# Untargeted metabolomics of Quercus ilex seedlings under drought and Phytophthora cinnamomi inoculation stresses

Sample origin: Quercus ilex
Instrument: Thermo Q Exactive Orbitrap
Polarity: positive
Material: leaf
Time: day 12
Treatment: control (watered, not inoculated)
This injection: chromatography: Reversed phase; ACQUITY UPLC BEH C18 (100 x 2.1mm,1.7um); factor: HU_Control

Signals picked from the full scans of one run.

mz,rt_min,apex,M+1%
300.0869,0.54,2.0e6,31
316.0615,0.54,1.9e6,-
261.0941,0.54,1.5e6,-
344.1334,0.54,1.4e6,-
256.1385,0.54,1.4e6,-
404.1069,0.54,1.4e6,-
227.0157,0.54,1.3e6,-
340.1233,0.55,5.2e6,15
345.0789,0.55,4.3e6,14
308.0753,0.55,1.4e6,-
438.0446,0.55,1.3e6,-
247.0784,0.55,1.3e6,-
291.9871,0.55,3.3e6,-
89.0595,0.57,5.5e6,5
173.0414,0.57,1.6e6,-
157.0104,0.58,7.2e6,-
233.9453,0.59,1.3e6,-
124.0391,0.60,3.6e6,-
322.1121,0.61,2.7e6,15
119.0188,0.64,1.4e6,-
102.9700,0.64,1.9e6,-
102.1275,0.65,4.5e6,6
500.1027,0.65,1.5e6,-
123.0550,0.65,3.9e6,-
229.1543,0.66,3.5e6,11
103.0751,0.68,1.9e6,-
143.0676,0.68,4.4e6,-
85.0646,0.68,3.8e6,-
196.0576,0.68,1.3e6,-
147.0285,0.70,3.1e6,6
150.0773,0.70,2.5e6,-
193.0341,0.70,2.0e6,-
157.0130,0.70,1.3e6,-
111.0075,0.70,1.3e6,-
129.0180,0.70,5.6e6,-
139.0024,0.70,3.2e6,8
175.0233,0.70,2.8e6,-
241.1542,0.70,1.8e6,-
291.9508,0.71,2.4e6,-
102.9700,0.71,1.9e6,-
162.0758,0.72,3.8e6,7
152.0704,0.72,2.7e6,-
332.1335,0.74,7.1e6,16
260.9927,0.74,1.5e6,-
259.0921,0.75,8.5e6,12
84.0442,0.75,2.8e6,-
152.0316,0.76,5.1e6,-
102.9700,0.78,1.7e6,-
240.1438,0.82,4.4e6,-
177.0754,0.82,2.5e6,8
195.0862,0.82,2.5e6,-
102.9701,0.83,1.9e6,-
123.0438,0.83,3.7e6,7
119.0490,0.83,1.7e6,-
165.0544,0.84,1.0e7,10
136.0755,0.84,9.2e6,8
147.0438,0.84,2.0e6,11
207.0861,0.85,2.5e6,9
102.9701,0.85,1.7e6,-
101.0232,0.86,5.1e6,5
115.0388,0.86,3.5e6,-
229.0679,0.86,2.4e6,-
231.0836,0.87,5.9e6,9
102.9701,0.87,1.8e6,-
226.1282,0.88,2.9e6,9
188.0551,0.88,1.3e6,-
169.0466,0.91,1.8e6,-
143.0337,0.93,3.3e6,6
159.9689,0.94,1.5e6,-
102.9701,0.97,2.0e6,-
129.0180,0.98,2.9e6,6
150.9686,0.98,2.6e6,-
151.0388,0.99,1.5e6,9
161.0110,1.01,6.9e6,6
202.0707,1.02,1.9e6,9
342.1155,1.03,1.6e6,17
157.0493,1.03,3.8e6,-
86.0962,1.04,4.9e6,6
102.9701,1.04,1.9e6,-
314.1441,1.04,1.6e6,13
141.9584,1.05,3.4e6,-
319.0996,1.05,2.7e6,13
284.0986,1.07,4.9e6,-
302.0867,1.07,3.3e6,-
152.0564,1.07,2.4e6,-
137.0595,1.07,3.9e6,9
116.9857,1.07,2.4e6,-
237.0730,1.08,3.0e6,12
286.0918,1.08,2.1e6,-
197.0807,1.08,1.6e6,10
179.0700,1.09,5.3e6,12
611.1389,1.12,1.8e6,31
184.0602,1.12,3.0e6,-
294.1544,1.12,1.6e6,14
188.0915,1.18,3.7e6,10
129.0544,1.20,1.1e7,-
116.9857,1.21,2.5e6,-
220.0813,1.21,1.6e6,9
169.0467,1.22,2.4e6,-
935.0774,1.22,2.4e6,43
